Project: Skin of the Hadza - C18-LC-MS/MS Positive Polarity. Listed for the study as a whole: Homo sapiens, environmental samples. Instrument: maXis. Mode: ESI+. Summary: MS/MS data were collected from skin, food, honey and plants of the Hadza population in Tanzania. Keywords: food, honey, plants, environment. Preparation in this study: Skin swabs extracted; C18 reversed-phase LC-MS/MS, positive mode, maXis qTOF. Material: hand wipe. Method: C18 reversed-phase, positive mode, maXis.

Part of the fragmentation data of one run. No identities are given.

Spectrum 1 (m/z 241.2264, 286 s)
dominant (over 50%):
147.9871	172.0931	197.0029	232.9159	241.2239
intermediate (15 to 50%):
99.0392	156.1780	173.1013	180.9066	196.0441	203.0879	211.9373	219.0143	224.1651	234.2833
minor (up to 15%):
157.9971	211.1132

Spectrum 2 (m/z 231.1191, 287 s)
dominant (over 50%):
150.0135	168.1618	171.0332	172.0977	207.1340	231.1192
intermediate (15 to 50%):
130.0833	172.9444	185.0212	189.0508	195.0099	201.1235	213.8722
minor (up to 15%):
80.8998	111.0361

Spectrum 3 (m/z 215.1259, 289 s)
dominant (over 50%):
105.0554	141.0887	151.1547	168.9846	176.0585	202.1245
intermediate (15 to 50%):
84.9584	125.0196	132.8892	157.1504	169.9915	170.0278	174.9467	175.1154	187.9963	192.0084	193.0456	194.0718	210.9535	212.1536
minor (up to 15%):
117.1556

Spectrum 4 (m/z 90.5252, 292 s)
dominant (over 50%):
79.0181	88.0225
minor (up to 15%):
79.0929

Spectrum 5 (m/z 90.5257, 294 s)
dominant (over 50%):
79.0167	88.0239
intermediate (15 to 50%):
76.5153	85.5187	88.5270

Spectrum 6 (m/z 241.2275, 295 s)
dominant (over 50%):
137.9940	214.0122	241.2278
intermediate (15 to 50%):
84.9625	99.0453	140.9218	158.0798	172.0960	172.9395	178.9946	182.9127	186.2187	215.0605	217.9596	225.1745
minor (up to 15%):
219.9484

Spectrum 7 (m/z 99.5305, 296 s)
dominant (over 50%):
82.9980	88.0202	91.0243	96.0055	97.0260
intermediate (15 to 50%):
87.0029

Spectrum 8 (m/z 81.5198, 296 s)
dominant (over 50%):
79.0184

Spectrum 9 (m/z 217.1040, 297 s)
dominant (over 50%):
200.0421	217.1050
intermediate (15 to 50%):
105.0354	157.0511	158.0544	158.0794	169.9920	174.9686	177.9052	195.9659	198.0113	213.0006
minor (up to 15%):
102.9592

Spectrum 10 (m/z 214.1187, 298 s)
dominant (over 50%):
84.9614	114.0648	125.9867	133.9644	143.9992	175.0948	212.1397	214.1193
intermediate (15 to 50%):
96.0856	97.0606	129.9812	134.9834	137.0843	149.9427	163.0016	165.0641	172.9573	174.9633	174.9949	186.0690	193.0103	195.1041	198.0813	202.0690
minor (up to 15%):
86.8641	153.1440	165.8492

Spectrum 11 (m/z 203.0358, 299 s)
dominant (over 50%):
143.9965	144.9890	155.9422	160.9836	162.0059	163.0053	164.0010	181.9485	185.1241	197.0059	198.1321
intermediate (15 to 50%):
97.9875	130.0608	141.0256	142.0617	159.9676	161.0759	162.0919	163.0908	180.0121	181.0178

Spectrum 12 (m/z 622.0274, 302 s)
dominant (over 50%):
418.9597	622.0323
intermediate (15 to 50%):
167.9426	223.9316	239.9868	246.9825	247.9332	261.0599	283.9201	299.9147	313.1588	321.9379	323.2199	326.8832	337.2702	351.9513	357.1737	373.9632	382.9557	394.8589	402.9156	413.9853	415.9739	438.9833	444.4698	455.9948	509.4544	513.4966	522.9604	540.0060	543.6574	552.0524	552.2439	570.5303	585.3463	602.1864

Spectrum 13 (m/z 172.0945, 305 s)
dominant (over 50%):
95.0825	111.0547	114.0889	114.1092	132.0016	150.0132
intermediate (15 to 50%):
84.9659	87.0438	112.0711	149.9425	154.9686	156.0310	156.1080	162.0028	172.0927

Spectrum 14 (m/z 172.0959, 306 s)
dominant (over 50%):
87.0415	88.9499	130.0060	131.9274	132.0017	150.0133	154.9601	155.1012	172.0991
intermediate (15 to 50%):
114.0926	153.0923

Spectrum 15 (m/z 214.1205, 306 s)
dominant (over 50%):
125.9856
intermediate (15 to 50%):
84.9604	133.9712	143.9991	152.9496	173.9601	174.9843	185.0235	189.9892	192.0115	204.1060
minor (up to 15%):
137.1611

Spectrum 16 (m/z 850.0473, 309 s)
dominant (over 50%):
807.9984
intermediate (15 to 50%):
228.9097	230.9174	241.9095	245.0802	245.9268	247.9082	254.0976	319.2361	319.9378	343.2259	364.9446	370.7865	378.8349	382.8896	436.8033	437.2064	442.8199	481.9680	543.8753	563.9437	606.6687	617.0997	634.6873	675.9791	695.0361	698.9255	711.3798	717.9758	731.8291	740.0488	759.3356	802.9460	808.9915	850.0445
minor (up to 15%):
462.0179

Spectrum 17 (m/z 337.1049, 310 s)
dominant (over 50%):
335.2570	337.1094
intermediate (15 to 50%):
80.9478	136.0734	163.0292	175.1051	176.0720	182.1813	186.1094	187.0926	202.0008	206.9819	207.9240	217.0087	220.9274	224.0353	226.1053	233.1056	235.0502	235.1782	240.1466	240.9174	274.1459	274.9102	305.1045	305.8516	305.9768	313.0632	317.1820	319.2852	320.1917	322.1799
minor (up to 15%):
115.9922	216.9443	235.2118	304.8545

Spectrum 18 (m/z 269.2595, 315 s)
dominant (over 50%):
269.2616
intermediate (15 to 50%):
87.0406	174.0081	186.1078	186.1322	192.9144	205.1564	208.1001	209.0879	216.0562	226.9025	233.9828	246.9896	250.1272	254.1841	267.1610
minor (up to 15%):
177.1510

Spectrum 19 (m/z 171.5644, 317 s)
dominant (over 50%):
84.9587	114.0924	123.0317	131.9265	142.0637	154.9702	155.1038
intermediate (15 to 50%):
117.0935	144.0255	148.0256	150.0061

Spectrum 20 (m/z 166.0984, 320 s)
dominant (over 50%):
84.9602	124.0870	149.0638	166.1007
intermediate (15 to 50%):
104.9785	107.0604	125.9869	126.0784	141.9763	143.9971	147.9678	148.0912	149.9674	151.0381	162.0008
minor (up to 15%):
85.9015	105.8542

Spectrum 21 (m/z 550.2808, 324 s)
dominant (over 50%):
437.1963
intermediate (15 to 50%):
438.1967
minor (up to 15%):
89.0593	115.9596	133.9720	135.0027	150.9654	188.9833	280.0787	281.0978	286.9109	286.9783	308.8373	326.0515	337.1222	353.1589	357.8597	374.0574	374.1151	375.0501	388.7807	398.0398	424.9653	436.3817	438.2361	439.2022	475.8877	481.8220	483.0404	489.1460	494.0219	519.0014	528.6619	538.4894	540.5171	540.5726

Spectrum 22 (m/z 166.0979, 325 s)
dominant (over 50%):
124.0885	125.9835	166.0955
intermediate (15 to 50%):
83.9392	84.9577	95.0555	125.0734	131.0669	133.0547	141.9784	143.9923	147.9434	162.0081
minor (up to 15%):
95.0846	147.9869

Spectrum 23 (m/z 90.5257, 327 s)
dominant (over 50%):
79.0175	88.0233
intermediate (15 to 50%):
80.0348	85.5205	88.5325	90.5255

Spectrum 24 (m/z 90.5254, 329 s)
dominant (over 50%):
79.0181	88.0232	90.5233
intermediate (15 to 50%):
79.5160

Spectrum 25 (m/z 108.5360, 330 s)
dominant (over 50%):
98.5117
intermediate (15 to 50%):
98.9834	100.5184

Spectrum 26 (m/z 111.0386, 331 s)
dominant (over 50%):
79.0166	96.0111	98.0195	99.0115
intermediate (15 to 50%):
82.0262	88.0249	97.0130	100.0264

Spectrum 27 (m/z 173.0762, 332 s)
dominant (over 50%):
102.0628	114.0892	133.9291	150.0135	163.0032	170.9670	173.0758
intermediate (15 to 50%):
86.0797	131.9280	138.0303	147.0323	160.9662
minor (up to 15%):
87.0416

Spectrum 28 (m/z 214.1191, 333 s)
dominant (over 50%):
126.9835	129.0189	144.0008	155.0460	170.9826	179.9200
intermediate (15 to 50%):
92.8982	125.9882	135.0912	177.9599
minor (up to 15%):
79.9880

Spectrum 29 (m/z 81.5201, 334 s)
dominant (over 50%):
79.0189
intermediate (15 to 50%):
79.2557	79.5091

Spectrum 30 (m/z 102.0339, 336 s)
dominant (over 50%):
88.0210
intermediate (15 to 50%):
76.8722	84.9616	85.0248
minor (up to 15%):
79.0178
